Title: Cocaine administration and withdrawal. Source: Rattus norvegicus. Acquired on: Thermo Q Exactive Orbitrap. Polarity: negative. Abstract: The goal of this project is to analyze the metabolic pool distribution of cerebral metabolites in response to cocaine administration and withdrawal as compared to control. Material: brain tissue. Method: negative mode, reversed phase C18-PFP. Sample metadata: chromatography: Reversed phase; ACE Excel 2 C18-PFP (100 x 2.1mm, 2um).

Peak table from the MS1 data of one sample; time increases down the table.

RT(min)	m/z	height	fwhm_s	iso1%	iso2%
4.53	355.3	1.2e4	2	-	-
4.53	461.2	6.4e3	3	-	-
4.54	444.3	2.6e4	2	28	24
4.54	367.3	8.8e3	2	-	-
4.55	227.2	7.0e3	3	-	-
4.56	952.0	2.0e4	2	-	-
4.56	341.2	1.6e4	2	26	-
4.56	436.3	8.6e3	3	32	-
4.57	736.5	1.7e4	2	47	17
4.57	761.3	1.6e4	2	18	-
4.57	229.0	1.1e4	8	-	-
4.57	414.3	7.5e3	3	-	-
4.57	174.3	7.5e3	2	-	-
4.58	211.1	1.9e4	2	-	-
4.58	283.2	1.6e4	2	-	-
4.58	246.1	1.2e4	3	-	-
4.58	505.3	7.8e3	2	45	-
4.58	215.2	7.4e3	2	-	-
4.58	250.5	7.0e3	2	-	-
4.59	403.3	8.8e3	2	-	-
4.59	212.1	6.0e3	3	-	-
4.60	307.2	7.2e3	2	-	-
4.61	157.1	4.3e4	2	-	-
4.61	476.3	6.5e3	5	-	-
4.61	424.3	6.2e3	3	-	-
4.61	264.3	5.8e3	3	-	-
4.62	262.2	8.8e3	3	-	-
4.63	239.1	3.2e4	2	22	-
4.63	278.2	1.5e4	2	27	-
4.63	187.2	7.3e3	2	-	-
4.64	621.5	2.9e4	2	38	-
4.64	291.1	1.2e4	3	-	-
4.64	643.4	6.1e3	6	61	-
4.64	994.2	7.9e3	3	-	-
4.65	377.0	4.9e4	2	23	9
4.65	587.0	2.9e4	1	48	18
4.65	398.9	1.7e4	2	-	-
4.65	609.4	1.5e4	2	63	-
4.65	236.1	1.0e4	2	26	-
4.65	221.1	1.0e4	2	-	-
